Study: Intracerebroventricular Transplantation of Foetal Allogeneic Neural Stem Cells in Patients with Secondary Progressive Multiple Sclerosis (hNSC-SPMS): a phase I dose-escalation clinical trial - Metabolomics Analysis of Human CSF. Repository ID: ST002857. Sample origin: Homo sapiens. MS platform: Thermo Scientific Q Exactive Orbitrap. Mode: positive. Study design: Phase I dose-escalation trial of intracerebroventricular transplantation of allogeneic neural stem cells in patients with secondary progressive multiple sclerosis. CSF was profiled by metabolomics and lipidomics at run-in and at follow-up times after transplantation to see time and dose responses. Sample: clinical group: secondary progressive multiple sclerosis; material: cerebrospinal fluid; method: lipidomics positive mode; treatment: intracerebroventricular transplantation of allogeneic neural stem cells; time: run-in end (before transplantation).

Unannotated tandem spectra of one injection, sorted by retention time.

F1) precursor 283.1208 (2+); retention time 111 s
225.0427	1.000,
223.0635	0.557,
227.0221	0.108,
301.0594	0.103,
207.0321	0.025,
285.0084	0.021,
285.0304	0.015,
226.0431	0.011

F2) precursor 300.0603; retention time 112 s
300.0620	1.000,
286.0283	0.109,
284.0284	0.095,
282.0527	0.035,
91.0577	0.031,
285.0262	0.022,
73.0475	0.015,
269.1743	0.014,
172.0371	0.013,
58.8880	0.011

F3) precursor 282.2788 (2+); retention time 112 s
300.0621	1.000,
284.0304	0.231,
225.0426	0.229,
223.0636	0.175,
282.2787	0.129,
83.0862	0.087,
69.0707	0.081,
97.1015	0.075,
247.2420	0.061,
95.0862	0.054,
111.1172	0.053,
265.2532	0.052,
135.1167	0.052,
267.9991	0.048,
57.0708	0.041,
114.0916	0.039,
111.0812	0.036,
128.1068	0.036,
109.1014	0.035,
121.1014	0.033,
163.1477	0.031,
81.0703	0.030,
91.0579	0.030,
149.1318	0.029,
67.0551	0.027,
123.1169	0.026,
71.0864	0.025,
97.0654	0.024,
100.0761	0.023,
170.1538	0.023,
152.9544	0.018,
142.1224	0.018,
293.3914	0.018,
117.0732	0.018,
293.6291	0.017,
107.0860	0.017

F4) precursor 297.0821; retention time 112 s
283.0302	1.000,
281.0505	0.333,
266.9986	0.182,
91.0580	0.176,
73.0476	0.139,
225.0427	0.139,
265.0204	0.058,
285.0080	0.029,
55.0122	0.022,
152.0819	0.021

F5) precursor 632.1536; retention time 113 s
91.0578	1.000,
561.9708	0.744,
300.0253	0.732,
215.8081	0.694,
76.9192	0.632,
226.1454	0.610

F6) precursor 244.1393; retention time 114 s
119.0191	1.000,
161.0657	0.833,
179.0763	0.790,
137.0295	0.734,
142.0349	0.705,
228.0396	0.326,
160.0453	0.316,
226.0609	0.098,
101.0090	0.081,
238.1467	0.040,
124.0258	0.036,
116.0170	0.031,
115.9330	0.030,
53.0540	0.028

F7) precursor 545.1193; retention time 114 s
485.0992	1.000,
469.0678	0.850,
172.8756	0.485,
520.8237	0.482,
266.0226	0.466,
67.9319	0.391

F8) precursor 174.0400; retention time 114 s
169.0342	1.000,
151.0240	0.185,
129.0022	0.125,
66.0447	0.119,
58.9081	0.109

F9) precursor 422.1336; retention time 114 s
91.0579	1.000,
360.0309	0.798,
400.4003	0.786,
64.8973	0.709

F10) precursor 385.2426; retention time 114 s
175.0451	1.000,
376.8774	0.294,
216.8465	0.265,
139.0533	0.250,
66.0233	0.236

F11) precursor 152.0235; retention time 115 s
110.0604	1.000,
149.0704	0.875,
96.0383	0.805

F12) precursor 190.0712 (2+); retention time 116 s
167.0553	1.000,
169.0346	0.243,
149.0448	0.108,
151.0241	0.019

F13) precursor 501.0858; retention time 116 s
325.7625	1.000,
458.3604	0.973,
158.9254	0.934,
92.1065	0.862,
248.7637	0.837

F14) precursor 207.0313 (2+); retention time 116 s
225.0429	1.000,
227.0217	0.203,
167.0555	0.117,
143.0357	0.042,
145.2957	0.038,
112.6976	0.037,
92.2360	0.034,
112.9480	0.034,
89.4888	0.033,
141.7285	0.032,
103.6193	0.029,
67.2907	0.028,
54.0193	0.027,
52.0933	0.024

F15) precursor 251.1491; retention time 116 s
167.0554	1.000,
209.1024	0.219,
149.0448	0.133,
169.0347	0.038,
191.0922	0.015,
228.0219	0.014,
135.0806	0.013,
230.0018	0.011,
248.0119	0.011

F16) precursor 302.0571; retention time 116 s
302.0599	1.000,
226.0434	0.284,
224.0651	0.267,
223.0634	0.073

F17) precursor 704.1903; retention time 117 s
355.0681	1.000,
299.0620	0.860,
223.0633	0.714,
91.0580	0.576,
359.0265	0.451,
225.0419	0.309,
429.0844	0.302,
281.0480	0.294,
620.6329	0.253,
631.4063	0.248,
109.0247	0.229,
403.8004	0.223

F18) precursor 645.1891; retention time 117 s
618.3695	1.000,
334.4556	0.941,
341.1393	0.852,
156.2467	0.847,
360.4860	0.837,
64.3974	0.833,
105.4857	0.772,
98.8684	0.712,
89.7808	0.667,
58.3242	0.644

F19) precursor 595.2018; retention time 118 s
59.0613	1.000,
299.0624	0.042,
307.8813	0.034,
327.0021	0.029,
103.0950	0.024

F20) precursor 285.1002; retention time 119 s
225.0426	1.000,
227.0406	0.831,
225.0620	0.421,
227.0211	0.201,
226.0428	0.087,
229.0200	0.081,
268.9778	0.075,
229.0008	0.058,
247.0121	0.051,
209.0297	0.031,
224.0651	0.027,
99.9037	0.027,
71.0864	0.025,
218.0073	0.024,
203.8214	0.023,
191.9222	0.023,
86.9369	0.020

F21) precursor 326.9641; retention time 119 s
92.1552	1.000,
225.0441	0.824,
111.3578	0.750,
181.4289	0.738,
258.6815	0.718,
95.1405	0.662,
73.8172	0.660,
97.6481	0.603,
61.6773	0.575,
96.8578	0.551

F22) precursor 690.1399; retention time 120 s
534.9722	1.000,
167.0553	0.810,
91.0579	0.750,
552.9816	0.234,
73.0474	0.224,
478.9595	0.217,
460.9509	0.169,
418.9901	0.150,
518.9329	0.125,
567.0395	0.122,
502.7946	0.103,
244.0956	0.102,
264.7934	0.098

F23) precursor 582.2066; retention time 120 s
272.1888	1.000,
336.6603	0.912,
481.5121	0.888,
120.9322	0.854,
459.5561	0.844

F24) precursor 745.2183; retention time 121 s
59.0613	1.000,
199.0880	0.437,
363.1856	0.417,
255.7408	0.397,
411.7495	0.350,
105.8482	0.297

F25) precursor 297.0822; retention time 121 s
283.0305	1.000,
281.0501	0.257,
91.0580	0.173,
266.9987	0.170,
225.0432	0.141,
73.0476	0.112,
265.0206	0.056,
237.0788	0.033,
156.1781	0.028

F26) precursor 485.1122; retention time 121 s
485.1125	1.000,
375.8235	0.030,
137.0839	0.029,
112.8389	0.027,
196.1468	0.025,
336.2162	0.025,
135.1291	0.025,
60.9944	0.022,
54.9322	0.021

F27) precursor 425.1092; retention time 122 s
184.8515	1.000,
325.0259	0.963,
118.8967	0.806,
64.9713	0.714,
97.0299	0.706,
71.0208	0.699

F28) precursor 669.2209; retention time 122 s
59.0613	1.000

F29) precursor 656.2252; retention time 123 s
306.2455	1.000,
439.8236	0.973,
62.9825	0.894,
398.0652	0.855,
238.0670	0.844

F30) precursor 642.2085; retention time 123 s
501.2257	1.000,
228.9146	0.917,
376.0236	0.830,
53.9233	0.755

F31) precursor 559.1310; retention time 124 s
559.1313	1.000,
91.0579	0.312,
287.0074	0.051,
543.0877	0.050,
405.9427	0.048,
360.0659	0.041,
214.9685	0.040,
226.0615	0.037,
287.7022	0.036,
182.9502	0.036,
90.0647	0.036,
124.9167	0.034,
56.0175	0.031,
103.1299	0.031

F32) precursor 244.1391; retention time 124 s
119.0192	1.000,
161.0658	0.865,
179.0763	0.704,
137.0295	0.638,
142.0349	0.551,
160.0456	0.303,
228.0415	0.124,
101.0087	0.069,
184.0822	0.059,
119.9165	0.034,
124.0236	0.030

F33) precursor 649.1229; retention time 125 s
386.8374	1.000,
219.9330	0.914,
85.9863	0.895,
152.0234	0.831,
329.9897	0.802,
87.0047	0.790

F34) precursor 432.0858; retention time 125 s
91.0581	1.000,
362.0269	0.605,
73.0477	0.378,
167.0557	0.373,
345.9752	0.366,
204.2326	0.355,
409.9519	0.317,
103.8815	0.254,
60.0632	0.245

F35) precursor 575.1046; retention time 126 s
268.2454	1.000,
103.2954	0.841,
376.5335	0.807,
420.6006	0.764,
112.3844	0.723,
52.4343	0.701,
69.1060	0.658,
56.3872	0.626,
84.8443	0.622,
87.3666	0.617

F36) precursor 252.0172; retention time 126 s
168.0556	1.000,
229.0004	0.600,
167.0559	0.497,
247.0104	0.393,
60.0006	0.316

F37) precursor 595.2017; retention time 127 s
59.0613	1.000,
91.0580	0.049,
299.0608	0.014,
160.8550	0.013,
327.0232	0.011,
320.3815	0.011,
167.0551	0.011,
289.0540	0.011,
185.8193	0.010

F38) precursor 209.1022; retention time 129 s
167.0554	1.000,
149.0233	0.660,
135.0805	0.311,
149.0434	0.127,
209.1007	0.081,
169.0345	0.056,
107.0497	0.018

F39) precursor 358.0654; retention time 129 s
91.0579	1.000,
300.0619	0.427,
288.0078	0.396,
358.0663	0.376,
191.1072	0.297,
93.0546	0.285,
287.0067	0.229,
73.0476	0.223,
92.0574	0.191,
286.0099	0.111,
92.0621	0.105,
306.0163	0.092,
74.0470	0.090,
299.0613	0.080,
75.0271	0.061,
135.0804	0.055,
161.0967	0.051,
74.0509	0.045,
65.9135	0.039

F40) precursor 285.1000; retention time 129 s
225.0427	1.000,
227.0407	0.552,
225.0618	0.316,
227.0213	0.214,
268.9778	0.133,
229.0202	0.069,
247.0118	0.050,
229.0010	0.048,
226.0432	0.034,
267.2695	0.023,
69.0267	0.019
